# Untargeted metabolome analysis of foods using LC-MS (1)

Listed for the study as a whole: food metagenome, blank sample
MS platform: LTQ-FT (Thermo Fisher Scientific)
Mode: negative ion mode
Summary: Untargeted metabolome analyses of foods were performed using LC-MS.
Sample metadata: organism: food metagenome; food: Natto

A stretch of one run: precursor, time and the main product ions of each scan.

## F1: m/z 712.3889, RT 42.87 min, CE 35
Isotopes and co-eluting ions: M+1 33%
694.3591 100
667.5259 13
668.4606 6
576.3588 4

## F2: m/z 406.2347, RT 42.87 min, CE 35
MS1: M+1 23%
275.2099 100
130.0777 58
362.3029 40
388.2572 28
256.2441 10
179.1053 8
167.0424 7
186.0293 6
223.0991 5
208.1095 4
243.2033 4
187.0647 3
273.1132 3
164.0055 2
169.1022 2

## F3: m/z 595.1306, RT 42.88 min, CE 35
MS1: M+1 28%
576.3953 100
285.1502 90
286.2045 66
564.4022 55
585.4933 54
550.4253 53
284.0161 45
479.3943 37
430.2174 35
429.1741 20
465.5370 19
478.3251 18
447.8470 17
577.3988 17
277.2570 13
474.0786 13
255.1222 13
394.1311 11
449.3536 10
405.3830 10
406.2734 10
261.1980 10
363.2769 9
551.4694 8
476.4457 8
507.5281 8
381.3226 8
558.3721 8
528.2969 8
354.3065 7
431.1094 7
567.4098 7
511.7316 7
257.1256 7
439.4909 6
344.2689 6

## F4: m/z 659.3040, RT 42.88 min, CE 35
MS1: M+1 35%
641.3421 100
528.2079 98
378.2643 44
396.2913 37
640.3524 18
237.1877 15
281.2365 13
614.3216 12
359.2054 9
239.2213 9
615.4266 7
623.2569 6
417.2778 4
262.1982 4
399.1956 3
265.1949 3
195.1500 3
650.1453 3
334.2546 2
597.3569 2
632.6646 2
629.4373 2
543.2526 2

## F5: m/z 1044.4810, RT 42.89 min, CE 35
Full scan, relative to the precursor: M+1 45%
1027.4263 100
792.4139 73
793.4991 66
1026.5004 61
760.3604 49
526.2736 42
761.4777 42
527.3864 20
890.3607 18
889.3645 14
717.4702 13
716.4103 12
565.3627 8
775.4277 8
1015.5746 6
665.5826 6
397.3524 5
983.6422 5
742.5229 5
1009.3945 5
731.4829 5
681.5323 4
682.6108 4
774.3711 4
743.5189 4
313.2451 4
898.5900 4
982.7307 4
413.2652 3
1008.3766 3
730.4756 3
566.4414 3
778.4950 3
482.3767 3
779.5746 3
664.5176 3

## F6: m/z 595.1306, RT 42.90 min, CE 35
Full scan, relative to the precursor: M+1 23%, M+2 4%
371.1487 100
397.1640 70
576.3433 64
585.4390 52
577.2009 27
564.5263 24
285.0845 21
551.3623 18
284.1630 18
327.0612 17
550.4099 16
465.3841 13
223.1258 11
389.1916 11
586.3568 10
286.1489 10
479.3054 10
430.2927 9
197.0057 8
565.5466 7
271.1538 7
172.9360 6
265.0247 6
480.3561 5
393.9670 4
257.2216 4
466.2947 4
190.8637 4
395.2711 4
291.2965 3
332.1882 3
448.1198 3
382.2752 3
353.1123 3
562.4255 3
474.3658 3

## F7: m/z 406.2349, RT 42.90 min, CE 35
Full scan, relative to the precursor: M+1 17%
275.1026 100
129.9753 64
388.2113 49
362.3111 40
179.1036 13
256.2675 10
223.1727 8
167.0783 6
186.1655 5
128.0396 3
273.1803 3
163.9461 3
293.3235 3
180.0445 3
243.1588 3
168.9754 3
187.0819 2
344.3312 2
300.1762 2

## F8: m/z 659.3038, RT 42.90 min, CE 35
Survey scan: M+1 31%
528.2452 100
641.3615 93
378.2527 45
396.2476 37
640.4815 18
281.2244 17
237.2287 17
359.1953 10
615.4574 8
239.1928 7
623.3349 6
614.4203 6
597.3641 5
417.2715 4
399.2041 4
262.3164 4
628.4869 4
265.2325 3
627.8395 2
195.2372 2
629.2325 2
649.3179 2

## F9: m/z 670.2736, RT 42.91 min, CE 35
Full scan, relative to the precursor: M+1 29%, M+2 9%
652.2585 100
635.2712 34
625.4110 4
626.4665 3

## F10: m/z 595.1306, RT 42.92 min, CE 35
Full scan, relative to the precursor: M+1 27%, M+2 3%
371.1594 100
397.1680 82
576.3494 40
585.4407 24
577.4124 21
389.1556 13
327.0996 12
285.1462 11
465.4206 10
550.4091 10
551.3490 10
223.1504 9
284.1097 9
353.2283 9
286.2167 9
197.1098 7
265.1286 6
430.3094 6
173.0143 5
564.6236 5
563.9201 4
480.3982 4
466.3085 3
478.9118 3
291.0703 3
394.3378 3
565.4394 3
271.2036 3
415.0860 3
190.9149 3
559.3007 3
448.3503 3
429.2482 2
562.1176 2
506.2471 2
256.0957 2

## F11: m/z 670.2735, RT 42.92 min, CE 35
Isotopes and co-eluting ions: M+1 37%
652.2470 100
635.2707 38
626.4160 3
625.4102 3

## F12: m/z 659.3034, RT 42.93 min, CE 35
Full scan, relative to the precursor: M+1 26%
528.2189 100
641.4529 63
378.1801 49
396.1763 34
281.1113 15
640.5008 14
237.2402 13
239.0690 12
359.2269 8
615.4394 7
614.4677 7
417.3436 5
399.1825 5
649.8128 4
262.1898 4
597.3525 3
628.3979 3
530.2816 2
195.1067 2

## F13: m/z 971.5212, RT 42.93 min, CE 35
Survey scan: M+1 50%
953.4663 100
952.8493 16
513.3153 8

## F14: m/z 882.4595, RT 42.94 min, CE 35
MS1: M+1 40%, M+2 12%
864.4494 100
640.4767 90
865.5464 40
622.4440 21
411.3170 9
509.2545 8
565.3783 8
847.6273 7
298.1926 7
429.3456 6
355.1879 6
846.4086 5
751.4387 5
491.3357 5
623.3568 5
852.1445 4
838.0845 3
820.6136 3
521.3569 3
735.3263 3
526.4644 3
434.3391 2

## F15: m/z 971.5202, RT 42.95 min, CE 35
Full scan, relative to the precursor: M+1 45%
953.3509 100
513.2424 8
927.4193 3
941.4565 3

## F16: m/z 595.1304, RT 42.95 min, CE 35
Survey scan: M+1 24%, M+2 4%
371.1459 100
397.1042 78
577.2130 32
586.7237 23
551.3331 21
327.0895 17
389.1257 17
466.3427 14
578.2304 11
552.4366 11
223.0499 11
565.4092 11
286.0919 9
285.0693 8
265.1608 7
508.3272 7
480.4269 6
284.0166 6
475.1954 6
197.0601 6
353.1426 5
287.1122 5
172.9527 4
566.4568 4
533.2588 4
191.1334 3
271.2145 3
507.3084 3
256.1810 3
534.3727 3
408.2307 3
535.3154 3
429.1627 2
465.2196 2
479.3128 2
291.1556 2

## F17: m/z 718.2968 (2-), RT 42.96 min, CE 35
687.3763 100
678.4194 60
696.4410 28
700.3771 22
699.3962 13
687.9817 6
709.4321 5
674.4288 4
673.4188 3
496.2780 2

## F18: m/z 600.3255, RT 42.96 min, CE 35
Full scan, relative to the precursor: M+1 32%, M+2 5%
582.4890 100
555.5558 40
569.4425 34
581.6820 25
493.4215 16
556.4868 13
324.1708 10
389.2985 8
323.0925 6
537.4245 6
518.8908 6
470.4747 6
339.2840 5
299.1939 4
420.2232 4
434.3364 4
590.9097 3
487.3672 3
570.3270 3
358.3179 3
355.1899 3
213.0194 3
564.4748 3
494.4070 2
296.0153 2
281.1368 2
344.7806 2
553.5781 2
471.6823 2
423.9209 2
443.3865 2

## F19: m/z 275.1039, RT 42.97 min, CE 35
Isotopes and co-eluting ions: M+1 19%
126.9610 100
146.9631 13
109.0297 12
231.1438 12

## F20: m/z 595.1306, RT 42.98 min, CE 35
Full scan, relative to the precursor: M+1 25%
371.0596 100
397.1630 80
577.2532 21
327.1393 12
389.1293 12
578.3326 10
552.3450 9
551.3382 8
197.0524 8
223.0801 7
466.3534 6
265.1096 6
172.9796 5
508.4288 5
353.2079 5
491.2408 4
291.1296 4
286.0594 4
285.0824 4
565.3767 3
431.1868 3
566.2825 3
271.2047 3
283.9619 3
190.9932 3
465.2404 2
448.3448 2
586.6325 2
287.2242 2
415.0685 2

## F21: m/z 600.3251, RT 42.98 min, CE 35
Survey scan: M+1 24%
582.3762 100
581.3419 15
555.3743 12
564.4069 8
569.4866 6
556.4155 4
590.5311 4
340.3062 3
324.3902 2

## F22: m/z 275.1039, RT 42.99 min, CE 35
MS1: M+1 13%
126.9162 100
231.0959 13
108.8997 13
146.9071 12

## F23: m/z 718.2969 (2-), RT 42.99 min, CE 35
687.3978 100
678.3613 51
696.4216 25
700.3481 18
699.3309 13
678.9876 4
674.4913 4
673.5607 3
709.4081 3
708.6119 2
440.2825 2

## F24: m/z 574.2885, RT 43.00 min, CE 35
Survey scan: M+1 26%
388.2922 100
406.3499 47
555.3080 24
556.2756 20
257.0863 14
529.4074 7
530.3967 5
214.0704 5
275.1635 5
564.5097 3
277.1405 3
543.3755 2

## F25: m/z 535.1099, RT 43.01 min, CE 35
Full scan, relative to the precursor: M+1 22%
517.3663 100
341.0671 91
367.0472 34
516.5475 19
404.3753 19
504.4112 16
490.3113 9
359.1635 9
258.1224 8
172.9575 6
505.4124 6
297.1432 6
167.0240 5
491.3709 5
241.2315 5
403.6702 4
323.1181 4
360.2721 4
406.3352 4
390.2527 4
235.1481 4
193.1468 3
293.1265 3
385.1682 2
499.4904 2
191.0629 2
388.2111 2

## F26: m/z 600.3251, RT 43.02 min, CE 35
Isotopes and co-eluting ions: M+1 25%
582.3765 100
581.3997 24
555.3885 16
564.4306 10
556.4802 9
569.4003 8
590.5740 6
324.3501 3
570.4372 2
340.2343 2
468.4359 2
323.2485 2

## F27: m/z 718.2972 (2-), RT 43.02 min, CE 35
687.4374 100
678.4760 53
696.3182 23
700.5108 15
699.4655 8
696.9800 5
709.3947 4
674.5115 3
673.5306 2

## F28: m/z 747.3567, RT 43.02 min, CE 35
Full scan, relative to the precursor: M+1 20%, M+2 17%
729.4480 100
703.3802 16
717.6141 7
470.8261 7
616.2684 6
406.2459 5
716.7402 5
660.5534 4
370.2579 4
728.6478 4
658.4398 4
631.0003 4
462.3384 4
730.6161 4
618.5779 3
628.7063 3
699.6196 3
429.2133 2
721.0750 2
649.3992 2
396.3351 2
686.6165 2
617.7068 2

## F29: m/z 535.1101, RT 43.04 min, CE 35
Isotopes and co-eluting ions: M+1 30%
517.4161 100
341.0554 66
367.1133 26
404.2255 20
504.3021 18
516.3286 11
490.3460 9
172.8662 7
258.0832 6
359.0049 6
505.4498 6
241.1264 6
491.3694 5
323.2496 5
297.0845 4
406.4705 4
390.2635 3
360.2224 3
473.2291 3
193.0932 3
167.0539 3
435.3771 3
472.2728 2
223.2032 2
275.0966 2

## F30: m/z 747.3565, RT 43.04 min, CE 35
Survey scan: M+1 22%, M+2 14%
729.3638 100
598.2626 2

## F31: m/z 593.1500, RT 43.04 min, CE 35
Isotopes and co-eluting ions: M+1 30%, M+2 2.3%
283.9973 100
285.0691 72
574.2997 51
429.1332 42
255.0129 21
575.2573 17
327.1702 12
447.1328 10
583.6188 9
393.1636 8
257.0433 8
562.4118 7
548.3781 7
473.1904 6
381.1041 6
549.3454 5
339.2048 4
557.3260 4
476.4205 4
227.0677 3
475.3014 3
267.0758 3
229.1097 3
411.2609 3
351.1884 2
309.1332 2
477.3683 2
560.2632 2
563.4348 2

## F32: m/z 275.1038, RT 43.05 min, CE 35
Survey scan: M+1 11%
126.9354 100
231.0835 12
147.0243 11
108.9734 10

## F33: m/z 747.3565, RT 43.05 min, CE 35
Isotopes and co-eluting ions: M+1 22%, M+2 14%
730.4148 100
729.6773 13
704.4287 6
712.4050 3
631.4593 2

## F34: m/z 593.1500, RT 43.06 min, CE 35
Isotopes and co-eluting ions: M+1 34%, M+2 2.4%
284.0370 100
285.1378 83
429.1320 49
574.3020 48
575.3571 24
255.1059 20
257.0726 11
562.5116 10
447.2879 9
327.1354 8
473.1376 8
393.2585 7
583.5060 7
548.3961 7
411.2941 6
557.3682 4
381.2114 4
477.4044 4
556.4765 4
351.1153 4
445.2582 3
475.2946 3
269.1542 3
227.0927 3
561.5365 3
339.1804 3
267.0899 3
476.4247 3
584.3592 3
178.9132 3
549.3820 3
309.1996 3
404.3539 3
365.2536 2
547.6013 2
228.9787 2

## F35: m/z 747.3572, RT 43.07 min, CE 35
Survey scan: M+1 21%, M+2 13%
729.3535 100
703.2593 25
730.5580 13
722.9974 5
380.4033 3
258.1325 3
521.4888 3
407.4884 3
373.3924 3
657.6349 3
632.1335 3
738.1022 2
391.2519 2
276.9848 2

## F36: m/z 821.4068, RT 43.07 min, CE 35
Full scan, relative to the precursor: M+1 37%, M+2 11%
791.4769 100
803.4012 97
532.3862 75
785.4979 14
502.2963 14
773.4633 13
621.3459 10
690.3716 9
603.4523 6
550.5085 5
672.4252 4
421.3926 4
804.3633 4
759.3821 3
777.2530 3
514.4161 3
776.5580 3
758.3743 2
470.6861 2
332.3075 2
495.3969 2
755.4581 2
706.5403 2

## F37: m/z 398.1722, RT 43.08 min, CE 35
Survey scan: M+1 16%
368.2908 100
163.9688 4
380.3224 3

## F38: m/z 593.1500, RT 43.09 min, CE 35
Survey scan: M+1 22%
284.0713 100
285.0478 81
429.2444 54
574.3018 51
255.0234 22
575.3631 21
257.1552 13
473.2266 11
393.1992 11
447.1138 10
327.1316 8
548.3286 8
381.0746 6
549.3218 6
339.1386 5
475.2766 4
283.0818 4
584.0580 4
477.3881 4
560.3853 4
583.2883 4
411.2164 3
309.1061 3
423.3452 3
267.1362 3
557.3550 3
562.4056 3
351.1451 3
256.1650 3
476.4352 3
227.0525 3
404.3940 3
363.2597 2
539.4632 2
540.4257 2
213.0820 2

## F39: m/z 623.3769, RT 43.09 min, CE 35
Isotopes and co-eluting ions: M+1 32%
593.4557 100
605.5123 8
423.4388 3

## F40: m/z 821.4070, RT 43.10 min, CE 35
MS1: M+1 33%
803.4632 100
791.5491 95
532.3203 72
773.5264 15
690.4064 14
621.4182 13
785.5460 12
502.4056 11
802.3724 8
672.4236 7
603.3172 6
804.3992 4
674.3348 4
421.4777 3
391.3517 3
550.3258 3
591.4927 3
274.3414 3
514.3790 3
777.3912 2
546.5213 2
495.4155 2
385.2144 2
776.4590 2
761.2582 2
